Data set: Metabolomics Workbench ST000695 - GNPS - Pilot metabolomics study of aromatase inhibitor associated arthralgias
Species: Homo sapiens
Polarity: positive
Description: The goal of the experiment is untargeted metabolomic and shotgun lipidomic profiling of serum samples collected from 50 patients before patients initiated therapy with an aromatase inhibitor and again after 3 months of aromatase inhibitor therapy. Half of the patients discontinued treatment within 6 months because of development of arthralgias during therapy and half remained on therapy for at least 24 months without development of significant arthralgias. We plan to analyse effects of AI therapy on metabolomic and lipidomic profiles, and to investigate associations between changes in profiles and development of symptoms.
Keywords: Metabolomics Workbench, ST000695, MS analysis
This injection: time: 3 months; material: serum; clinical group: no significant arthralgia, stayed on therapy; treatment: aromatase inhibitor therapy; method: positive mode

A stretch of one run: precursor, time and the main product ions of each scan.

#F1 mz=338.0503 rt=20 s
71.034 (229), 73.031 (51), 88.059 (174), 105.083 (55), 177.033 (972), 179.030 (999), 232.030 (102), 283.037 (47), 285.033 (150)

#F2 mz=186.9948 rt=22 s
104.993 (999), 112.896 (378), 186.995 (219)

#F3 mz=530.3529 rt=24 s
89.061 (90), 112.895 (278), 133.085 (96), 136.940 (999), 137.946 (67), 138.939 (304), 193.993 (80), 218.938 (57), 234.914 (830), 235.153 (147), 236.914 (314), 236.925 (59), 251.977 (273), 260.771 (123), 268.831 (167), 292.872 (294), 300.940 (133), 316.922 (351), 332.891 (802), 333.896 (396), 334.691 (70), 334.893 (559), 387.160 (75), 390.860 (76), 431.996 (119), 472.885 (125), 481.228 (740), 530.359 (557)

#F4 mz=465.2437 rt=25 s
112.894 (14), 120.967 (9), 136.941 (122), 202.969 (31), 218.942 (66), 269.006 (7), 284.974 (59), 292.873 (13), 300.948 (151), 332.893 (8), 366.964 (7), 367.036 (7), 382.956 (10), 463.741 (9), 465.246 (999)

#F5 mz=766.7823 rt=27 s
112.893 (229), 136.940 (127), 210.867 (61), 218.947 (165), 234.918 (161), 292.872 (999), 300.947 (121), 308.851 (561), 332.895 (204), 390.852 (318), 398.919 (56), 398.942 (56), 414.898 (199), 472.848 (443), 472.864 (182), 478.803 (122), 488.816 (271), 488.833 (472), 496.892 (125), 512.859 (95), 570.804 (117), 570.838 (809), 586.798 (836), 668.396 (108), 668.796 (416), 668.828 (145), 669.377 (145), 766.779 (791)

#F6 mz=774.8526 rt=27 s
136.939 (132), 218.942 (193), 234.919 (222), 300.948 (308), 316.919 (741), 332.892 (243), 382.946 (167), 398.924 (338), 414.896 (210), 480.921 (150), 480.950 (54), 496.892 (551), 512.873 (175), 530.844 (51), 578.903 (420), 594.879 (478), 594.903 (114), 610.848 (41), 676.802 (57), 676.863 (224), 676.895 (50), 686.699 (58), 725.452 (45), 774.849 (999)

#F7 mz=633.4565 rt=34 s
89.059 (21), 103.077 (13), 115.107 (11), 133.084 (23), 145.117 (10), 145.125 (18), 147.100 (20), 191.125 (24), 247.179 (14), 299.140 (69), 338.225 (13), 404.210 (10), 415.204 (18), 424.295 (14), 425.129 (58), 425.154 (33), 427.147 (18), 438.203 (11), 439.195 (62), 453.165 (246), 535.346 (30), 616.427 (49), 624.919 (17), 633.460 (999)

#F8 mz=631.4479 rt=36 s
437.194 (999), 453.163 (65), 631.451 (430)

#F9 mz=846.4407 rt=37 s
119.086 (123), 135.080 (41), 281.139 (91), 415.210 (999), 432.237 (393), 846.441 (143)

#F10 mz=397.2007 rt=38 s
119.085 (999), 171.115 (84)

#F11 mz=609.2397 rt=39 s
116.968 (89), 195.035 (999), 609.240 (365)

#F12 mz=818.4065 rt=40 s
119.085 (109), 281.136 (56), 387.179 (210), 404.205 (104), 415.212 (999), 432.239 (500), 818.406 (162)

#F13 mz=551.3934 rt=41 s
453.167 (999), 542.883 (77), 551.395 (371)

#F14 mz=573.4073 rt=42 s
453.159 (187), 513.180 (999), 564.894 (92), 573.408 (763)

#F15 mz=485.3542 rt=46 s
59.051 (47), 89.061 (106), 101.097 (35), 103.073 (35), 119.090 (62), 145.123 (63), 147.102 (32), 159.141 (55), 173.148 (34), 175.107 (35), 177.112 (70), 191.132 (60), 203.166 (50), 205.151 (25), 235.148 (40), 249.173 (55), 283.183 (29), 284.175 (132), 291.277 (30), 358.776 (33), 381.246 (68), 413.343 (71), 449.351 (28), 450.364 (296), 468.336 (57), 476.840 (457), 477.343 (57), 485.355 (999)

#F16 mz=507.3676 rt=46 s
57.072 (27), 59.051 (25), 89.064 (28), 103.077 (40), 131.110 (15), 133.086 (73), 145.085 (31), 145.122 (23), 147.101 (55), 161.113 (25), 173.156 (34), 177.112 (61), 189.146 (45), 191.126 (45), 195.035 (73), 261.208 (47), 263.704 (42), 293.199 (33), 379.276 (51), 425.169 (40), 454.332 (42), 490.339 (58), 498.851 (352), 500.344 (29), 507.367 (999)

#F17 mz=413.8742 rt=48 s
83.049 (200), 119.085 (999), 133.063 (299), 263.127 (105), 313.115 (569), 369.185 (435), 396.308 (64), 397.182 (193), 397.205 (516)

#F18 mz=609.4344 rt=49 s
116.968 (74), 195.036 (999), 609.438 (106)

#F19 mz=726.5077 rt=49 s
89.062 (15), 119.087 (39), 133.085 (20), 135.083 (20), 145.127 (15), 147.105 (22), 177.106 (13), 203.168 (22), 281.138 (16), 312.158 (69), 312.177 (12), 312.222 (15), 312.272 (28), 349.252 (21), 393.286 (19), 415.212 (252), 432.238 (44), 437.197 (75), 453.168 (26), 454.174 (14), 455.152 (12), 456.170 (12), 666.182 (10), 673.393 (11), 718.009 (22), 724.080 (11), 726.511 (999)

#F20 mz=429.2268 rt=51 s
59.063 (137), 75.001 (93), 80.973 (129), 83.048 (65), 98.984 (304), 119.085 (999), 133.065 (93), 133.103 (551), 135.085 (62), 175.011 (95), 195.029 (75), 208.953 (507), 257.063 (57), 280.243 (60), 309.170 (126), 309.200 (63), 313.117 (440), 314.121 (63), 318.922 (615), 369.149 (69), 369.163 (155), 369.187 (667), 383.324 (210)

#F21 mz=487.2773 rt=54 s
59.063 (192), 73.077 (11), 101.110 (8), 119.085 (30), 195.032 (23), 263.124 (13), 263.203 (10), 293.212 (10), 416.351 (12), 427.011 (42), 427.141 (25), 442.206 (13), 470.233 (18), 470.389 (18), 487.277 (999)

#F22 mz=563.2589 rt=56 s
59.064 (579), 116.969 (218), 195.035 (999), 459.188 (47), 459.323 (78), 503.171 (97), 521.108 (50), 527.109 (116)

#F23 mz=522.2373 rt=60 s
260.993 (53), 337.025 (113), 393.086 (404), 449.148 (999), 505.214 (88), 522.239 (110)

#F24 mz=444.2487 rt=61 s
59.062 (80), 119.086 (279), 120.088 (27), 133.064 (13), 135.079 (20), 175.017 (19), 175.062 (24), 227.049 (26), 279.124 (30), 281.248 (18), 287.068 (70), 293.135 (19), 307.115 (18), 343.131 (321), 363.331 (42), 399.200 (324), 399.249 (41), 409.333 (52), 427.164 (16), 427.211 (325), 427.325 (16), 444.254 (999)

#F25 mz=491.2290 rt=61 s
59.063 (199), 195.036 (95), 371.210 (39), 431.168 (17), 432.224 (115), 437.347 (33), 473.363 (52), 474.267 (9), 491.230 (999)

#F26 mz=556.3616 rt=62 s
83.085 (39), 87.043 (19), 100.110 (78), 119.084 (54), 133.082 (17), 161.130 (50), 230.245 (23), 261.112 (53), 263.122 (78), 305.163 (20), 327.196 (80), 347.288 (54), 371.220 (22), 397.198 (17), 439.249 (54), 457.260 (111), 457.400 (31), 467.342 (25), 483.167 (19), 485.383 (32), 496.198 (51), 497.199 (52), 503.402 (102), 521.338 (26), 521.417 (171), 539.409 (42), 539.430 (120), 556.364 (999)

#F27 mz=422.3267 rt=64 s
85.031 (60), 175.015 (50), 195.034 (49), 293.034 (182), 349.098 (745), 405.159 (589), 405.225 (31), 422.325 (999)

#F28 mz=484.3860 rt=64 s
101.059 (51), 163.151 (41), 171.115 (35), 173.153 (116), 179.133 (29), 291.231 (37), 295.231 (37), 301.256 (37), 315.265 (38), 327.187 (29), 327.203 (157), 333.253 (29), 337.235 (30), 357.349 (41), 377.329 (42), 385.350 (42), 387.331 (32), 389.334 (37), 403.356 (249), 413.342 (211), 421.370 (88), 422.191 (33), 431.301 (33), 431.352 (452), 449.363 (456), 467.319 (87), 467.367 (584), 484.385 (999)

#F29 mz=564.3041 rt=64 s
59.063 (64), 60.058 (26), 86.098 (27), 104.103 (41), 105.070 (15), 119.093 (8), 133.064 (38), 146.978 (18), 195.033 (41), 195.038 (51), 196.032 (21), 399.187 (59), 505.225 (143), 505.238 (49), 505.250 (91), 547.265 (60), 547.286 (103), 547.335 (17), 562.518 (52), 564.298 (999)

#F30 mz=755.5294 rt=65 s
59.052 (14), 115.116 (15), 147.101 (34), 191.127 (10), 561.297 (25), 658.486 (18), 737.364 (38), 747.010 (19), 755.530 (999)

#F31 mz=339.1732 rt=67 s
98.975 (229), 114.961 (108), 128.059 (224), 129.069 (267), 129.083 (76), 158.997 (596), 218.937 (132), 219.020 (413), 227.042 (912), 256.979 (72), 278.952 (168), 279.032 (112), 279.118 (75), 283.110 (999), 303.239 (156), 321.208 (40), 339.175 (597)

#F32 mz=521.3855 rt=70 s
59.051 (102), 101.096 (97), 103.075 (73), 115.112 (78), 123.090 (53), 159.141 (183), 184.072 (731), 185.078 (213), 195.034 (135), 354.190 (136), 503.418 (162), 504.228 (827), 512.871 (710), 521.386 (999)

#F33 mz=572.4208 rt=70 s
59.051 (12), 89.059 (33), 117.094 (8), 133.084 (58), 147.101 (20), 159.138 (43), 177.105 (12), 185.193 (9), 191.130 (9), 203.166 (16), 263.707 (11), 265.155 (11), 274.279 (22), 285.721 (11), 294.183 (12), 295.230 (12), 409.289 (9), 415.233 (9), 415.256 (59), 437.312 (19), 490.292 (20), 537.383 (42), 555.410 (190), 563.909 (110), 572.423 (999)

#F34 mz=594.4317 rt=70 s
59.052 (45), 89.061 (13), 101.092 (12), 103.073 (24), 115.107 (21), 119.082 (10), 133.082 (14), 134.978 (10), 147.099 (42), 159.137 (72), 173.126 (8), 173.152 (22), 177.109 (44), 191.132 (37), 195.036 (12), 205.084 (19), 279.157 (62), 281.245 (15), 314.734 (21), 316.279 (16), 476.251 (39), 495.389 (13), 532.258 (48), 532.279 (38), 577.279 (183), 585.919 (117), 586.407 (51), 594.432 (999)

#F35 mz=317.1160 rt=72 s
109.096 (62), 123.116 (41), 134.105 (17), 136.931 (95), 161.098 (28), 196.955 (62), 236.240 (34), 256.965 (166), 257.114 (36), 264.245 (48), 274.973 (49), 282.248 (388), 300.261 (141), 317.117 (999)

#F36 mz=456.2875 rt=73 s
59.063 (108), 60.066 (24), 98.096 (9), 156.137 (212), 207.172 (10), 279.238 (19), 398.238 (19), 398.339 (19), 421.336 (14), 439.289 (20), 439.340 (39), 447.835 (15), 456.286 (999)

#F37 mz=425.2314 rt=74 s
69.074 (41), 85.027 (91), 133.065 (999), 135.086 (229), 141.090 (176), 149.022 (60), 159.114 (249), 195.034 (138), 291.162 (505), 365.205 (94), 390.308 (389), 408.165 (398), 408.342 (199), 425.231 (610)

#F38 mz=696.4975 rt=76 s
59.053 (22), 89.066 (17), 133.082 (14), 145.123 (35), 159.140 (22), 191.129 (16), 195.033 (25), 203.154 (33), 208.160 (34), 274.274 (102), 319.249 (10), 679.328 (31), 687.987 (15), 696.501 (999)

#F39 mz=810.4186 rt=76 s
263.127 (72), 397.203 (999), 414.226 (50), 616.174 (800), 793.515 (59), 810.428 (50)

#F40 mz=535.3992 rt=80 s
116.968 (17), 195.035 (78), 339.249 (381), 405.297 (16), 414.953 (74), 433.112 (17), 494.109 (36), 504.305 (54), 518.202 (55), 535.395 (999)

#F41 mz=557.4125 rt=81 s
101.063 (33), 145.123 (78), 159.133 (109), 164.152 (55), 195.035 (91), 203.167 (31), 292.719 (74), 344.273 (160), 350.309 (81), 468.387 (187), 504.414 (728), 522.419 (470), 522.448 (148), 540.438 (101), 548.925 (405), 557.417 (999)

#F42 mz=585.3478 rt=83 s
59.062 (75), 113.097 (83), 171.150 (67), 195.037 (17), 272.207 (12), 299.137 (9), 391.268 (37), 473.265 (55), 526.234 (17), 527.283 (6), 585.354 (999)

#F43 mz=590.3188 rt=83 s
89.057 (51), 104.108 (68), 133.085 (86), 146.980 (52), 165.091 (33), 175.095 (34), 177.113 (72), 221.137 (58), 247.208 (106), 291.231 (190), 335.264 (71), 447.276 (137), 529.375 (72), 531.244 (797), 545.271 (36), 545.343 (226), 573.395 (524), 590.326 (999)

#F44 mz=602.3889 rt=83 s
184.073 (102), 526.326 (88), 544.339 (999), 602.391 (107)

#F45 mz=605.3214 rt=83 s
59.062 (999), 217.021 (856), 411.039 (393), 411.058 (196), 545.116 (678), 547.334 (453), 574.301 (464)

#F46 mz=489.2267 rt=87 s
59.063 (345), 59.086 (19), 105.072 (62), 119.049 (16), 119.087 (15), 120.087 (16), 133.070 (17), 135.084 (29), 249.116 (53), 250.112 (39), 250.126 (23), 369.158 (23), 392.375 (29), 416.204 (62), 416.230 (30), 431.180 (25), 472.270 (131), 489.225 (999)

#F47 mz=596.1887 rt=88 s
117.010 (66), 359.078 (56), 415.144 (42), 493.091 (65), 523.105 (446), 549.152 (50), 579.167 (999), 596.193 (297)

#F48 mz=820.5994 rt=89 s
89.060 (8), 133.087 (20), 177.112 (14), 265.164 (7), 459.254 (7), 483.246 (16), 518.323 (39), 542.321 (161), 635.384 (107), 803.557 (8), 803.582 (12), 820.598 (999)

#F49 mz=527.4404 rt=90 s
59.063 (290), 89.060 (13), 104.107 (31), 113.096 (107), 119.094 (12), 125.004 (13), 184.072 (18), 195.040 (17), 219.172 (51), 239.002 (18), 240.098 (13), 319.191 (17), 327.199 (41), 328.203 (28), 333.161 (19), 386.279 (65), 409.186 (17), 467.214 (28), 467.268 (33), 468.273 (67), 469.164 (26), 474.348 (18), 478.259 (13), 502.336 (20), 509.288 (82), 510.400 (13), 527.439 (999)

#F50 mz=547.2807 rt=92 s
59.062 (87), 104.108 (104), 116.969 (68), 119.088 (62), 125.003 (57), 133.085 (68), 184.074 (999), 185.077 (196), 195.036 (189), 248.207 (50), 427.021 (74), 529.330 (92), 529.348 (170), 529.372 (63), 530.375 (134), 547.281 (599)

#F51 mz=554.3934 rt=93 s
184.073 (504), 478.324 (51), 496.338 (999), 554.388 (105)
